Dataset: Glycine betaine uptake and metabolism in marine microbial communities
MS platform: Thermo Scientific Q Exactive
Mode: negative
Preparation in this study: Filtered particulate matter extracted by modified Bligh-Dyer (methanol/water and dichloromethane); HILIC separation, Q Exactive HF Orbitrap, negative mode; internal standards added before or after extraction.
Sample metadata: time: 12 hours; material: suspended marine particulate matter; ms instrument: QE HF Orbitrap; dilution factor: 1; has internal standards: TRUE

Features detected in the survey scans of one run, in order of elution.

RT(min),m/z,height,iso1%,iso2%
13.45,88.003,1.5e5,-,-
13.45,112.998,1.2e5,-,-
13.47,238.949,2.9e5,-,-
13.47,286.889,1.0e5,-,-
13.47,248.923,9.4e4,-,-
13.49,61.036,2.9e5,-,-
13.49,190.073,1.7e5,-,-
13.50,122.035,5.3e5,-,-
13.50,108.019,4.3e5,-,-
13.50,95.024,4.1e5,-,-
13.50,146.035,1.9e5,-,-
13.50,121.040,1.9e5,-,-
13.50,339.905,1.8e5,-,-
13.50,117.019,1.4e5,-,-
13.50,200.986,1.4e5,-,-
13.52,92.024,5.4e5,-,-
13.52,134.035,4.6e5,-,-
13.52,82.040,4.4e5,-,-
13.52,81.045,4.1e5,-,-
13.52,107.024,3.2e5,-,-
13.52,124.051,3.1e5,-,-
13.52,138.066,2.9e5,-,-
13.52,97.040,2.2e5,-,-
13.52,265.910,2.1e5,-,-
13.52,160.062,1.5e5,-,-
13.52,157.012,9.3e4,-,-
13.55,60.979,2.6e5,-,-
13.55,188.954,2.2e5,-,-
13.55,257.922,1.3e5,-,-
13.55,101.023,1.1e5,-,-
13.55,166.062,1.1e5,-,-
13.56,136.051,5.7e5,-,-
13.56,150.067,4.3e5,-,-
13.56,171.991,3.9e5,-,-
13.56,65.997,3.5e5,-,-
13.56,133.984,1.8e5,-,-
13.56,236.915,1.3e5,-,-
13.61,134.981,1.9e5,-,-
13.63,60.978,1.7e5,-,-
13.63,152.046,1.3e5,-,-
13.64,92.024,5.2e5,-,-
13.66,163.062,5.4e5,-,-
13.66,136.051,5.3e5,-,-
13.66,171.067,5.2e5,-,-
13.66,175.062,5.1e5,-,-
13.66,132.983,4.9e5,-,-
13.66,198.078,3.5e5,-,-
13.66,177.078,2.4e5,-,-
13.66,172.062,2.3e5,-,-
13.66,61.010,1.9e5,-,-
13.66,146.071,1.9e5,-,-
13.66,213.074,1.9e5,-,-
13.66,248.922,1.2e5,-,-
13.66,174.974,9.9e4,-,-
13.67,140.965,4.2e5,-,-
13.71,222.915,2.0e5,-,-
13.72,94.992,9.9e4,-,-
13.74,348.870,1.5e5,-,-
13.74,244.904,1.4e5,-,-
13.74,304.921,1.1e5,-,-
13.74,112.985,1.1e5,-,-
13.75,206.952,2.2e5,-,-
13.75,101.023,1.1e5,-,-
13.77,162.959,1.7e5,-,-
13.78,136.051,5.7e5,-,-
13.78,121.051,5.4e5,-,-
13.78,65.013,5.1e5,-,-
13.78,171.067,4.8e5,-,-
13.78,118.040,4.7e5,-,-
13.78,159.067,4.7e5,-,-
13.78,105.045,4.5e5,-,-
13.78,133.051,4.4e5,-,-
13.78,175.062,4.0e5,-,-
13.78,186.078,3.7e5,-,-
13.78,147.067,3.5e5,-,-
13.78,107.024,3.4e5,-,-
13.78,138.066,3.1e5,-,-
13.78,202.073,2.5e5,-,-
13.78,99.019,2.4e5,-,-
13.78,97.040,1.9e5,-,-
13.78,60.973,1.8e5,-,-
13.78,198.078,1.7e5,-,-
13.78,133.040,1.5e5,-,-
13.78,173.083,1.5e5,-,-
13.78,114.019,1.4e5,-,-
13.78,80.011,1.3e5,-,-
13.80,134.035,4.2e5,-,-
13.80,87.008,1.7e5,-,-
13.80,203.929,1.4e5,-,-
13.81,117.018,1.1e5,-,-
13.83,119.024,7.6e4,-,-
13.85,367.036,2.7e5,-,-
13.85,60.974,1.5e5,-,-
13.86,176.932,2.2e5,-,-
13.89,158.934,1.0e5,-,-
13.89,80.916,8.7e4,-,-
13.91,61.010,1.8e5,-,-
13.92,114.019,1.0e5,-,-
13.94,147.067,1.6e5,-,-
13.96,142.972,3.6e5,-,-
13.96,61.027,3.4e5,-,-
13.96,61.007,2.0e5,-,-
13.97,60.966,2.8e5,-,-
13.97,101.023,1.3e5,-,-
13.99,434.814,2.7e5,-,-
14.00,60.957,2.7e5,-,-
14.00,196.885,1.7e5,-,-
14.02,74.024,2.0e5,-,-
14.05,314.877,5.1e5,-,-
14.05,61.036,2.2e5,-,-
14.07,292.895,5.6e5,-,-
14.07,218.894,3.6e5,-,-
14.07,96.888,2.9e5,-,-
14.10,84.008,3.3e5,-,-
14.10,213.073,2.9e5,-,-
14.10,174.937,2.5e5,-,-
14.11,198.919,4.4e5,-,-
14.13,96.908,3.4e5,-,-
14.13,95.951,3.2e5,-,-
14.13,100.959,3.2e5,-,-
14.14,315.865,5.6e5,-,-
14.14,226.054,4.1e5,-,-
14.14,218.905,3.8e5,-,-
14.14,97.009,3.7e5,-,-
14.14,217.897,2.7e5,-,-
14.16,123.055,4.3e5,-,-
14.16,81.952,2.9e5,-,-
14.18,227.961,3.5e5,-,-
14.18,60.957,3.5e5,-,-
14.18,87.044,2.5e5,-,-
14.19,198.927,1.9e5,-,-
14.24,61.017,4.7e5,-,-
14.26,103.998,5.1e5,-,-
14.26,184.007,2.7e5,-,-
14.30,107.043,2.3e5,-,-
14.30,336.859,1.8e5,-,-
14.30,210.059,1.8e5,-,-
14.32,114.935,2.4e5,-,-
14.34,105.045,4.0e5,-,-
14.34,61.027,3.6e5,-,-
14.34,227.962,2.3e5,-,-
14.34,532.769,1.2e5,-,-
14.35,120.056,3.6e5,-,-
14.37,82.029,4.3e5,-,-
14.37,68.013,4.1e5,-,-
14.37,434.814,3.1e5,-,-
14.37,111.055,2.2e5,-,-
14.37,100.039,1.3e5,-,-
14.37,137.035,1.2e5,-,-
14.37,336.847,1.0e5,-,-
14.39,196.885,2.1e5,-,-
14.40,150.067,2.8e5,-,-
14.40,177.078,2.4e5,-,-
14.40,107.024,2.3e5,-,-
14.40,189.078,2.0e5,-,-
14.40,114.019,1.6e5,-,-
14.40,144.056,1.3e5,-,-
14.40,149.046,1.3e5,-,-
14.42,98.966,2.1e5,-,-
14.42,238.879,1.8e5,-,-
14.42,64.000,1.5e5,-,-
14.42,138.066,1.5e5,-,-
14.44,116.928,5.8e5,-,-
14.44,61.004,2.9e5,-,-
14.45,171.138,1.4e5,-,-
14.47,61.010,1.9e5,-,-
14.47,149.008,7.8e4,-,-
14.48,118.040,3.5e5,-,-
14.48,159.067,2.7e5,-,-
14.48,186.078,2.6e5,-,-
14.48,128.967,2.3e5,-,-
14.48,80.011,1.3e5,-,-
14.48,158.934,1.2e5,-,-
14.50,176.932,2.1e5,-,-
14.50,89.023,7.5e4,-,-
14.52,96.969,3.8e5,-,-
14.58,214.081,1.7e5,-,-
14.58,105.935,1.4e5,-,-
14.58,80.916,9.0e4,-,-
14.60,189.040,1.6e5,-,-
14.61,61.028,2.0e5,-,-
14.61,242.904,1.4e5,-,-
14.65,203.929,1.5e5,-,-
14.65,72.008,1.3e5,-,-
14.66,60.870,5.6e5,-,-
14.66,168.960,9.5e4,-,-
14.68,131.035,5.0e5,-,-
14.68,105.045,4.6e5,-,-
14.68,148.051,4.4e5,-,-
14.68,121.051,3.8e5,-,-
14.68,134.035,3.7e5,-,-
14.68,130.040,3.6e5,-,-
14.68,163.062,3.3e5,-,-
14.68,171.067,2.7e5,-,-
14.68,159.067,2.4e5,-,-
14.68,147.067,2.2e5,-,-
14.68,162.067,2.0e5,-,-
14.68,125.035,1.9e5,-,-
14.68,97.040,1.0e5,-,-
14.70,157.051,2.9e5,-,-
14.74,124.051,1.7e5,-,-
14.74,256.947,1.2e5,-,-
14.74,199.170,1.1e5,-,-
14.76,175.024,1.7e5,-,-
14.76,94.992,1.3e5,-,-
14.76,172.062,1.1e5,-,-
14.76,100.039,9.5e4,-,-
14.79,92.024,5.1e5,-,-
14.79,95.024,2.1e5,-,-
14.79,138.066,1.9e5,-,-
14.79,149.046,1.3e5,-,-
14.79,116.933,1.2e5,-,-
14.80,133.984,1.6e5,-,-
14.82,129.091,1.1e5,-,-
14.82,245.914,9.7e4,-,-
14.84,117.018,1.9e5,-,-
14.87,74.024,2.4e5,-,-
14.89,61.003,5.0e5,-,-
14.89,136.051,4.4e5,-,-
14.89,81.045,3.3e5,-,-
14.89,175.062,2.8e5,-,-
14.89,144.056,1.7e5,-,-
14.89,177.078,1.5e5,-,-
14.89,114.019,1.2e5,-,-
14.89,187.062,1.1e5,-,-
14.89,190.073,1.1e5,-,-
14.90,227.959,2.2e5,-,-
14.93,61.999,1.4e5,-,-
14.95,133.051,2.4e5,-,-
14.96,141.000,1.1e5,-,-
14.96,137.940,9.6e4,-,-
14.99,213.074,1.6e5,-,-
14.99,87.019,1.2e5,-,-
15.03,249.970,1.5e5,-,-
15.03,293.176,9.4e4,-,-
15.04,92.049,1.8e5,-,-
15.04,176.932,1.0e5,-,-
15.06,105.935,1.9e5,-,-
15.06,61.010,1.4e5,-,-
15.06,80.011,1.2e5,-,-
15.10,61.017,2.7e5,-,-
15.10,227.961,2.0e5,-,-
15.10,166.054,1.8e5,-,-
15.10,210.059,1.8e5,-,-
15.10,111.055,1.6e5,-,-
15.12,162.959,1.2e5,-,-
15.14,148.051,3.8e5,-,-
15.14,68.013,3.8e5,-,-
15.14,122.035,3.7e5,-,-
15.14,110.035,2.5e5,-,-
15.14,74.024,2.3e5,-,-
15.14,203.928,1.8e5,-,-
15.14,99.019,1.7e5,-,-
15.14,101.023,1.4e5,-,-
15.14,90.009,1.2e5,-,-
15.14,322.919,9.1e4,-,-
15.15,61.027,3.6e5,-,-
15.17,132.983,4.3e5,-,-
15.18,73.028,2.0e5,-,-
15.18,98.966,1.7e5,-,-
15.23,114.935,2.4e5,-,-
15.23,189.078,1.5e5,-,-
15.25,236.915,1.4e5,-,-
15.25,256.947,1.3e5,-,-
15.26,205.159,2.5e5,-,-
15.28,60.982,5.6e5,-,-
15.29,82.040,3.0e5,-,-
15.29,159.067,2.1e5,-,-
15.29,80.011,1.6e5,-,-
15.29,124.051,1.3e5,-,-
15.29,232.924,7.4e4,-,-
15.32,171.138,1.1e5,-,-
15.32,122.966,9.4e4,-,-
15.32,137.940,8.2e4,-,-
15.34,198.956,1.1e5,-,-
15.35,314.882,1.1e5,-,-
15.37,338.896,1.2e5,-,-
15.39,60.978,2.8e5,-,-
15.39,265.911,2.4e5,-,-
15.39,125.899,1.1e5,-,-
15.40,244.904,1.2e5,-,-
15.42,339.905,2.0e5,-,-
15.43,99.925,1.5e5,-,-
15.46,114.935,2.2e5,-,-
15.46,253.903,1.4e5,-,-
15.46,157.012,9.8e4,-,-
15.48,211.946,7.7e4,-,-
15.48,346.878,7.1e4,-,-
15.50,174.941,8.7e4,-,-
15.51,145.051,5.0e5,-,-
15.51,131.035,4.6e5,-,-
15.51,118.040,3.1e5,-,-
15.51,157.051,2.5e5,-,-
15.51,60.957,2.4e5,-,-
15.51,133.051,1.6e5,-,-
15.51,149.046,1.3e5,-,-
15.53,175.062,1.8e5,-,-
15.53,74.023,1.4e5,-,-
15.54,65.013,3.0e5,-,-
15.54,60.980,2.9e5,-,-
15.54,122.035,2.2e5,-,-
15.54,107.024,2.0e5,-,-
15.54,61.010,1.7e5,-,-
15.54,95.024,1.6e5,-,-
15.54,186.078,1.5e5,-,-
15.54,177.078,1.4e5,-,-
15.54,150.066,1.3e5,-,-
15.54,162.067,1.2e5,-,-
15.54,99.019,1.1e5,-,-
15.54,89.023,9.1e4,-,-
15.56,158.993,1.8e5,-,-
15.56,227.961,1.6e5,-,-
15.56,192.972,7.7e4,-,-
15.57,124.051,1.0e5,-,-
15.59,162.959,1.5e5,-,-
15.59,118.926,8.8e4,-,-
15.60,88.003,9.1e4,-,-
15.60,129.091,8.9e4,-,-
15.64,99.925,2.9e5,-,-
15.65,143.915,2.9e5,-,-
15.67,213.074,1.6e5,-,-
15.67,203.929,1.5e5,-,-
15.67,112.985,1.0e5,-,-
15.68,61.004,2.9e5,-,-
15.68,117.928,2.6e5,-,-
15.68,194.905,9.8e4,-,-
15.70,245.914,1.3e5,-,-
15.73,190.974,2.3e5,-,-
15.73,80.011,1.3e5,-,-
15.75,82.040,1.9e5,-,-
15.75,177.078,1.4e5,-,-
15.75,257.921,9.3e4,-,-
15.76,322.919,1.1e5,-,-
15.78,244.903,1.5e5,-,-
15.78,116.933,9.0e4,-,-
15.79,137.940,1.1e5,-,-
15.81,61.036,3.2e5,-,-
15.81,304.921,1.0e5,-,-
15.81,125.899,8.7e4,-,-
15.81,88.003,8.0e4,-,-
15.82,157.051,2.9e5,-,-
15.82,130.040,2.0e5,-,-
15.82,214.081,1.9e5,-,-
15.82,256.947,1.4e5,-,-
15.84,121.028,3.1e5,-,-
15.84,124.051,1.2e5,-,-
15.84,107.043,8.9e4,-,-
15.86,60.967,2.8e5,-,-
15.86,114.935,2.0e5,-,-
15.87,61.004,4.3e5,-,-
15.87,103.998,1.4e5,-,-
15.89,143.107,2.1e5,-,-
15.90,61.017,3.8e5,-,-
15.90,227.960,1.8e5,-,-
15.90,129.091,1.3e5,-,-
15.92,61.027,2.9e5,-,-
15.93,171.138,1.4e5,-,-
15.93,87.019,8.9e4,-,-
15.95,232.924,9.8e4,-,-
15.96,61.004,2.2e5,-,-
15.96,256.891,9.2e4,-,-
15.98,89.023,1.1e5,-,-
16.00,222.930,1.1e5,-,-
16.03,60.957,3.5e5,-,-
16.03,346.876,9.7e4,-,-
16.04,92.049,1.8e5,-,-
16.06,148.051,5.7e5,-,-
16.06,163.062,5.4e5,-,-
16.06,82.029,5.4e5,-,-
16.06,122.035,5.4e5,-,-
16.06,92.024,5.2e5,-,-
16.06,107.024,4.0e5,-,-
16.06,150.066,3.2e5,-,-
16.06,110.035,3.0e5,-,-
16.06,61.027,2.4e5,-,-
16.06,95.024,2.3e5,-,-
16.06,97.040,2.0e5,-,-
16.06,172.062,2.0e5,-,-
16.06,114.019,1.9e5,-,-
16.06,99.019,1.5e5,-,-
16.07,122.966,8.9e4,-,-
16.09,157.051,3.2e5,-,-
16.09,175.062,2.7e5,-,-
16.09,186.078,2.5e5,-,-
16.09,96.008,8.6e4,-,-
16.11,120.056,5.4e5,-,-
16.11,131.035,4.8e5,-,-
16.11,118.040,4.8e5,-,-
16.11,121.051,3.6e5,-,-
16.11,171.067,3.1e5,-,-
16.11,159.067,3.0e5,-,-
16.11,162.067,1.8e5,-,-
16.11,202.073,1.7e5,-,-
16.11,198.078,1.7e5,-,-
16.11,160.051,1.7e5,-,-
16.11,257.921,1.3e5,-,-
16.11,137.035,1.3e5,-,-
16.11,245.914,9.6e4,-,-
16.12,162.959,1.3e5,-,-
16.12,157.012,8.8e4,-,-
